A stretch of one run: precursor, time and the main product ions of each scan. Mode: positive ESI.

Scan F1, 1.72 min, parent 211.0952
#1 95.006 [11]
#2 133.070 [8]
#3 138.027 [8]
#4 141.061 [10]
#5 143.059 [11]
#6 156.066 [10]
#7 156.959 [10]
#8 158.015 [10]
#9 168.071 [100]
#10 169.067 [26]
#11 172.968 [16]
#12 179.056 [9]
#13 181.074 [11]
#14 182.084 [6]
#15 183.091 [75]
#16 184.098 [11]
#17 192.077 [7]
#18 194.080 [10]
#19 196.063 [64]
#20 197.078 [11]
#21 200.057 [10]
#22 209.017 [11]

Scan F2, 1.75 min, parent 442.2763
#1 70.067 [7]
#2 71.071 [2]
#3 86.099 [5]
#4 133.065 [8]
#5 147.076 [7]
#6 156.106 [3]
#7 173.127 [2]
#8 183.148 [3]
#9 185.165 [23]
#10 197.129 [2]
#11 212.102 [2]
#12 213.089 [26]
#13 213.161 [8]
#14 214.084 [4]
#15 227.108 [3]
#16 230.115 [100]
#17 231.114 [9]
#18 232.120 [2]
#19 244.129 [19]
#20 252.107 [2]
#21 308.107 [3]

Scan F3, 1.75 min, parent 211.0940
#1 84.962 [5]
#2 98.056 [5]
#3 115.053 [5]
#4 119.962 [5]
#5 123.068 [6]
#6 128.067 [3]
#7 129.072 [6]
#8 143.060 [5]
#9 146.071 [6]
#10 154.082 [6]
#11 155.073 [5]
#12 156.066 [4]
#13 157.063 [5]
#14 167.061 [5]
#15 168.070 [100]
#16 169.070 [10]
#17 179.056 [4]
#18 180.107 [3]
#19 181.070 [8]
#20 182.085 [9]
#21 183.094 [26]
#22 184.082 [6]
#23 187.032 [5]
#24 187.120 [4]
#25 196.062 [36]
#26 197.070 [17]
#27 198.069 [5]

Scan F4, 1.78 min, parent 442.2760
#1 70.066 [5]
#2 86.096 [5]
#3 130.051 [3]
#4 133.059 [3]
#5 147.077 [11]
#6 173.126 [4]
#7 185.164 [8]
#8 213.090 [9]
#9 227.105 [3]
#10 230.114 [100]
#11 231.114 [9]
#12 233.070 [13]
#13 244.130 [26]
#14 245.128 [2]

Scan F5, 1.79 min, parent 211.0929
#1 70.069 [2]
#2 84.956 [2]
#3 111.058 [3]
#4 117.062 [5]
#5 119.063 [2]
#6 129.057 [2]
#7 142.046 [3]
#8 153.063 [2]
#9 161.051 [2]
#10 166.072 [4]
#11 167.062 [3]
#12 168.069 [100]
#13 169.070 [12]
#14 179.059 [4]
#15 181.080 [5]
#16 182.082 [10]
#17 183.093 [44]
#18 184.103 [6]
#19 192.062 [3]
#20 194.085 [3]
#21 196.064 [55]
#22 197.069 [11]
#23 207.068 [2]

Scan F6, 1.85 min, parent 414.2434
#1 70.067 [10]
#2 84.048 [4]
#3 101.077 [3]
#4 130.048 [8]
#5 141.077 [3]
#6 142.086 [4]
#7 143.120 [7]
#8 147.075 [37]
#9 148.077 [5]
#10 185.094 [3]
#11 185.163 [4]
#12 198.124 [4]
#13 213.122 [20]
#14 214.121 [8]
#15 215.125 [3]
#16 220.118 [4]
#17 227.105 [11]
#18 231.099 [4]
#19 244.130 [100]
#20 245.135 [8]
#21 246.142 [3]
#22 251.160 [5]
#23 255.021 [3]
#24 269.062 [4]
#25 270.078 [3]
#26 286.170 [5]
#27 395.165 [4]
#28 411.090 [6]

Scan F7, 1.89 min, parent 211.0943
#1 70.064 [5]
#2 84.962 [4]
#3 86.100 [4]
#4 100.093 [3]
#5 105.050 [4]
#6 118.064 [3]
#7 154.071 [11]
#8 155.033 [5]
#9 159.011 [5]
#10 168.073 [100]
#11 168.976 [4]
#12 169.071 [6]
#13 179.065 [4]
#14 182.080 [6]
#15 183.089 [31]
#16 184.102 [6]
#17 196.062 [22]
#18 197.070 [31]
#19 198.070 [3]

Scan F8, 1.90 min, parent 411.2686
#1 86.100 [8]
#2 116.071 [39]
#3 125.106 [5]
#4 143.119 [5]
#5 147.079 [12]
#6 153.095 [5]
#7 167.043 [5]
#8 169.134 [6]
#9 171.148 [22]
#10 173.094 [6]
#11 173.161 [6]
#12 180.064 [5]
#13 183.148 [6]
#14 197.112 [7]
#15 199.145 [8]
#16 200.003 [6]
#17 202.127 [6]
#18 211.143 [6]
#19 213.125 [100]
#20 214.124 [9]
#21 227.105 [13]
#22 244.131 [48]
#23 245.113 [8]
#24 294.117 [6]
#25 332.133 [6]
#26 346.124 [6]
#27 383.162 [6]
#28 403.206 [6]

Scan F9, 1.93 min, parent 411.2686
#1 70.069 [7]
#2 72.084 [6]
#3 116.075 [12]
#4 120.081 [3]
#5 141.100 [3]
#6 147.075 [3]
#7 171.150 [19]
#8 172.131 [5]
#9 181.092 [4]
#10 185.094 [3]
#11 197.129 [4]
#12 197.998 [3]
#13 199.142 [5]
#14 204.117 [3]
#15 205.010 [3]
#16 213.125 [100]
#17 214.130 [11]
#18 215.139 [3]
#19 217.116 [3]
#20 227.100 [3]
#21 244.134 [14]
#22 249.091 [4]
#23 268.039 [4]
#24 301.122 [3]
#25 304.160 [4]
#26 307.124 [4]
#27 328.391 [4]
#28 408.188 [3]

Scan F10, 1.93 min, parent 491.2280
#1 120.079 [11]
#2 147.078 [9]
#3 153.063 [13]
#4 154.051 [9]
#5 164.025 [6]
#6 167.158 [6]
#7 171.081 [15]
#8 182.044 [54]
#9 183.200 [6]
#10 195.041 [6]
#11 199.078 [10]
#12 201.105 [6]
#13 215.136 [11]
#14 217.134 [23]
#15 229.157 [100]
#16 230.160 [7]
#17 231.162 [8]
#18 244.131 [27]
#19 246.039 [8]
#20 263.073 [18]
#21 270.119 [6]
#22 283.116 [6]
#23 296.119 [9]
#24 341.183 [14]
#25 352.198 [7]
#26 354.139 [6]
#27 371.671 [7]
#28 428.142 [7]

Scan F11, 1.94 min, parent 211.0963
#1 84.962 [10]
#2 102.970 [10]
#3 118.050 [11]
#4 138.125 [9]
#5 147.005 [13]
#6 155.006 [6]
#7 156.162 [9]
#8 159.043 [14]
#9 168.069 [100]
#10 169.070 [9]
#11 180.047 [10]
#12 182.084 [12]
#13 183.094 [56]
#14 184.095 [15]
#15 192.070 [8]
#16 196.059 [47]
#17 197.069 [19]
#18 198.070 [15]

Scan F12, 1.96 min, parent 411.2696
#1 70.062 [9]
#2 72.076 [2]
#3 116.073 [27]
#4 137.990 [2]
#5 142.085 [2]
#6 169.125 [2]
#7 171.152 [11]
#8 197.129 [4]
#9 199.141 [5]
#10 213.125 [100]
#11 214.128 [14]
#12 239.083 [2]

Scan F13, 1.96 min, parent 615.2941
#1 129.101 [11]
#2 132.109 [2]
#3 150.061 [4]
#4 177.091 [2]
#5 181.098 [4]
#6 182.105 [2]
#7 195.121 [2]
#8 205.094 [3]
#9 209.091 [12]
#10 222.121 [6]
#11 223.107 [5]
#12 226.116 [2]
#13 240.135 [11]
#14 241.137 [6]
#15 247.111 [100]
#16 248.114 [15]
#17 249.112 [2]
#18 286.134 [2]
#19 287.140 [3]
#20 322.126 [2]
#21 335.124 [2]
#22 337.177 [3]
#23 351.167 [10]
#24 358.143 [4]
#25 369.178 [14]
#26 395.766 [2]
#27 466.234 [5]

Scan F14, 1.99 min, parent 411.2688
#1 70.069 [18]
#2 116.068 [8]
#3 123.061 [5]
#4 138.110 [4]
#5 147.108 [4]
#6 150.066 [4]
#7 158.088 [4]
#8 166.154 [5]
#9 169.141 [5]
#10 171.147 [9]
#11 172.156 [4]
#12 180.081 [4]
#13 183.148 [3]
#14 193.078 [6]
#15 199.139 [5]
#16 213.124 [100]
#17 214.124 [18]
#18 215.135 [3]
#19 227.104 [4]
#20 229.165 [5]
#21 236.106 [7]
#22 244.131 [4]
#23 260.084 [4]
#24 264.129 [4]
#25 275.161 [4]
#26 302.084 [5]
#27 306.153 [4]
#28 311.102 [4]

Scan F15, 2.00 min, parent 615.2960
#1 129.101 [8]
#2 140.087 [7]
#3 150.057 [9]
#4 182.106 [5]
#5 197.138 [5]
#6 209.091 [5]
#7 213.157 [5]
#8 224.104 [6]
#9 227.104 [5]
#10 229.150 [8]
#11 240.134 [17]
#12 247.113 [100]
#13 248.122 [14]
#14 249.116 [5]
#15 258.104 [5]
#16 259.098 [6]
#17 266.143 [5]
#18 275.129 [6]
#19 288.125 [5]
#20 315.072 [6]
#21 340.194 [6]
#22 351.174 [7]
#23 358.155 [8]
#24 368.155 [8]
#25 369.176 [13]
#26 370.178 [9]
#27 377.073 [6]
#28 545.262 [6]

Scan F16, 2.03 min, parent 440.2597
#1 116.068 [16]
#2 138.125 [8]
#3 156.075 [8]
#4 167.085 [36]
#5 169.134 [20]
#6 171.077 [9]
#7 181.101 [16]
#8 183.151 [9]
#9 184.106 [15]
#10 195.082 [11]
#11 196.067 [12]
#12 197.124 [9]
#13 199.112 [13]
#14 211.148 [21]
#15 212.103 [45]
#16 213.095 [14]
#17 221.056 [8]
#18 229.152 [100]
#19 230.124 [17]
#20 244.106 [9]
#21 259.105 [8]
#22 286.155 [9]
#23 288.136 [11]
#24 326.203 [16]
#25 327.166 [20]
#26 371.136 [11]
#27 402.695 [10]
#28 423.224 [14]

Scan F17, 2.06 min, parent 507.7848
#1 70.069 [8]
#2 110.072 [13]
#3 155.092 [20]
#4 191.083 [29]
#5 207.104 [10]
#6 217.119 [100]
#7 218.124 [12]
#8 223.123 [8]
#9 226.121 [9]
#10 235.115 [11]
#11 237.123 [11]
#12 263.137 [14]
#13 266.125 [28]
#14 314.171 [55]
#15 315.169 [12]
#16 318.150 [8]
#17 328.691 [13]
#18 329.179 [9]
#19 337.200 [8]
#20 345.163 [15]
#21 346.155 [16]
#22 363.177 [29]
#23 446.210 [13]
#24 473.219 [18]
#25 474.208 [29]
#26 476.259 [11]
#27 477.274 [9]
#28 491.236 [18]

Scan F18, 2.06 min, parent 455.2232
#1 70.065 [15]
#2 107.071 [5]
#3 110.073 [6]
#4 137.041 [5]
#5 159.091 [6]
#6 167.081 [16]
#7 169.137 [5]
#8 192.087 [5]
#9 195.107 [5]
#10 213.087 [9]
#11 214.088 [9]
#12 215.142 [100]
#13 216.136 [13]
#14 217.140 [7]
#15 223.040 [5]
#16 225.154 [6]
#17 227.082 [5]
#18 229.126 [5]
#19 245.121 [6]
#20 249.090 [6]
#21 255.102 [5]
#22 312.115 [7]
#23 338.137 [5]
#24 356.024 [5]
#25 359.242 [6]
#26 362.148 [5]
#27 438.210 [6]
#28 439.238 [7]

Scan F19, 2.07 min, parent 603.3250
#1 72.090 [2]
#2 130.049 [3]
#3 136.081 [4]
#4 147.078 [11]
#5 169.139 [9]
#6 170.139 [5]
#7 197.126 [14]
#8 198.129 [4]
#9 199.067 [3]
#10 213.089 [3]
#11 215.144 [3]
#12 226.116 [4]
#13 227.106 [9]
#14 231.101 [5]
#15 233.130 [8]
#16 238.118 [3]
#17 244.130 [100]
#18 245.131 [14]
#19 261.128 [8]
#20 286.083 [2]
#21 326.162 [3]
#22 347.655 [3]
#23 351.194 [2]
#24 360.191 [7]
#25 407.192 [9]
#26 408.155 [2]
#27 457.254 [3]
#28 461.215 [4]

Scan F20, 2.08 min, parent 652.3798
#1 126.055 [3]
#2 181.103 [4]
#3 183.148 [5]
#4 195.111 [6]
#5 198.121 [4]
#6 207.096 [7]
#7 208.112 [16]
#8 209.102 [8]
#9 211.138 [5]
#10 215.134 [5]
#11 217.116 [27]
#12 226.120 [9]
#13 276.169 [8]
#14 294.185 [4]
#15 314.172 [100]
#16 315.175 [12]
#17 321.193 [5]
#18 322.180 [16]
#19 339.204 [21]
#20 340.209 [4]
#21 341.212 [4]
#22 391.232 [5]
#23 419.224 [7]
#24 427.254 [5]
#25 436.247 [4]
#26 533.316 [3]
#27 634.361 [11]
#28 635.374 [4]

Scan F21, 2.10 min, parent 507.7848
#1 70.066 [8]
#2 110.072 [22]
#3 155.091 [20]
#4 191.082 [35]
#5 192.083 [12]
#6 199.118 [12]
#7 208.108 [18]
#8 217.118 [100]
#9 218.122 [15]
#10 226.118 [12]
#11 237.117 [18]
#12 246.122 [12]
#13 249.100 [10]
#14 266.127 [46]
#15 314.171 [88]
#16 315.177 [13]
#17 318.157 [12]
#18 327.152 [12]
#19 337.685 [8]
#20 339.203 [8]
#21 345.169 [21]
#22 346.160 [32]
#23 363.176 [45]
#24 364.179 [8]
#25 446.219 [11]
#26 473.222 [12]
#27 474.211 [21]
#28 491.234 [14]

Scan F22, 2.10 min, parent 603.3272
#1 136.075 [3]
#2 147.078 [5]
#3 169.132 [10]
#4 197.131 [16]
#5 227.102 [6]
#6 233.130 [6]
#7 244.129 [100]
#8 245.132 [9]
#9 246.138 [3]
#10 261.125 [3]
#11 342.176 [2]
#12 360.196 [5]
#13 407.191 [8]
#14 408.190 [3]
#15 504.244 [6]

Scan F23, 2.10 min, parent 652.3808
#1 86.095 [4]
#2 180.113 [6]
#3 181.098 [10]
#4 191.090 [4]
#5 195.103 [4]
#6 207.096 [4]
#7 208.110 [19]
#8 209.093 [9]
#9 211.139 [5]
#10 214.126 [4]
#11 217.120 [25]
#12 218.129 [6]
#13 226.119 [5]
#14 268.174 [5]
#15 276.171 [12]
#16 296.169 [4]
#17 314.171 [100]
#18 315.171 [19]
#19 321.185 [9]
#20 322.181 [7]
#21 323.168 [5]
#22 339.202 [13]
#23 340.208 [5]
#24 391.229 [4]
#25 427.249 [7]
#26 436.266 [5]
#27 634.355 [12]
#28 652.380 [4]

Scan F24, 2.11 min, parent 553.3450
#1 86.099 [11]
#2 147.075 [5]
#3 167.084 [5]
#4 169.067 [4]
#5 178.051 [4]
#6 183.145 [12]
#7 201.116 [4]
#8 211.144 [19]
#9 212.100 [15]
#10 213.120 [9]
#11 214.089 [4]
#12 217.262 [4]
#13 224.127 [4]
#14 229.152 [10]
#15 244.130 [100]
#16 245.127 [10]
#17 292.182 [5]
#18 310.203 [8]
#19 311.214 [5]
#20 325.095 [4]
#21 325.216 [5]
#22 327.166 [7]
#23 328.167 [4]
#24 343.191 [5]
#25 378.138 [4]
#26 392.678 [4]
#27 414.690 [5]
#28 465.234 [4]

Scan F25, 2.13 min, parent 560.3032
#1 86.099 [5]
#2 140.068 [2]
#3 141.075 [2]
#4 185.091 [9]
#5 203.103 [35]
#6 217.119 [100]
#7 218.124 [7]
#8 231.099 [56]
#9 232.103 [8]
#10 245.119 [5]
#11 330.201 [5]
#12 331.201 [2]
#13 344.179 [3]

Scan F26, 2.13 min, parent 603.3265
#1 126.056 [4]
#2 136.075 [7]
#3 147.078 [16]
#4 169.136 [24]
#5 170.138 [7]
#6 197.129 [22]
#7 198.130 [5]
#8 227.110 [12]
#9 229.155 [6]
#10 233.128 [20]
#11 234.135 [5]
#12 244.130 [100]
#13 245.129 [18]
#14 254.123 [3]
#15 261.127 [10]
#16 295.836 [4]
#17 310.148 [4]
#18 326.170 [5]
#19 360.189 [9]
#20 390.169 [5]
#21 390.408 [5]
#22 407.185 [7]
#23 441.223 [4]
#24 472.190 [3]
#25 489.225 [4]
#26 504.244 [6]
#27 515.249 [3]
#28 603.318 [7]

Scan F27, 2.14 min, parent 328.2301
#1 70.065 [22]
#2 72.068 [8]
#3 82.067 [7]
#4 83.063 [7]
#5 86.093 [10]
#6 95.063 [5]
#7 98.063 [5]
#8 117.076 [7]
#9 138.028 [7]
#10 155.152 [8]
#11 167.059 [8]
#12 169.136 [12]
#13 174.110 [7]
#14 181.102 [8]
#15 183.154 [16]
#16 185.171 [8]
#17 187.015 [8]
#18 209.092 [11]
#19 213.124 [14]
#20 214.126 [9]
#21 215.142 [26]
#22 217.140 [5]
#23 229.155 [100]
#24 230.167 [9]
#25 252.179 [7]
#26 276.168 [15]
#27 284.089 [5]
#28 321.201 [6]

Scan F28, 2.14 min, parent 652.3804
#1 70.070 [4]
#2 84.048 [5]
#3 136.080 [4]
#4 180.120 [4]
#5 208.108 [19]
#6 209.101 [10]
#7 211.145 [5]
#8 215.135 [4]
#9 217.119 [39]
#10 226.116 [16]
#11 244.133 [5]
#12 270.161 [5]
#13 276.177 [13]
#14 277.173 [4]
#15 314.173 [100]
#16 315.178 [15]
#17 322.179 [21]
#18 328.149 [5]
#19 339.199 [15]
#20 340.201 [7]
#21 351.138 [5]
#22 413.783 [5]
#23 419.224 [7]
#24 427.255 [12]
#25 487.731 [5]
#26 534.324 [5]
#27 634.363 [14]
#28 652.379 [6]

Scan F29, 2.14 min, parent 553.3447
#1 70.064 [13]
#2 147.077 [17]
#3 148.083 [8]
#4 167.082 [16]
#5 169.134 [6]
#6 183.148 [17]
#7 184.104 [16]
#8 196.064 [12]
#9 198.130 [5]
#10 201.126 [9]
#11 211.146 [29]
#12 212.105 [60]
#13 213.089 [12]
#14 226.129 [8]
#15 227.105 [14]
#16 229.156 [13]
#17 230.119 [15]
#18 244.131 [100]
#19 245.132 [22]
#20 247.163 [6]
#21 327.158 [15]
#22 328.160 [5]
#23 343.196 [8]
#24 380.119 [6]
#25 407.271 [10]
#26 412.487 [5]
#27 440.249 [6]
#28 553.340 [6]

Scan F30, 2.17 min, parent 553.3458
#1 130.053 [2]
#2 147.078 [9]
#3 148.076 [3]
#4 169.137 [3]
#5 183.149 [12]
#6 184.112 [3]
#7 185.094 [2]
#8 197.132 [5]
#9 211.144 [18]
#10 212.109 [5]
#11 227.101 [4]
#12 229.158 [6]
#13 240.139 [3]
#14 244.129 [100]
#15 245.137 [7]
#16 277.132 [5]
#17 310.211 [4]
#18 326.185 [3]
#19 327.179 [2]
#20 343.199 [5]
#21 439.185 [2]
#22 440.254 [4]

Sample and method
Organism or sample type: Pseudomonas aeruginosa
Acquired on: microTOF LC
Extract: ethyl acetate/methanol
Genotype: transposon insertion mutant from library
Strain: PA14
Dataset: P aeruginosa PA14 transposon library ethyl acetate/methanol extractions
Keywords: proteomics
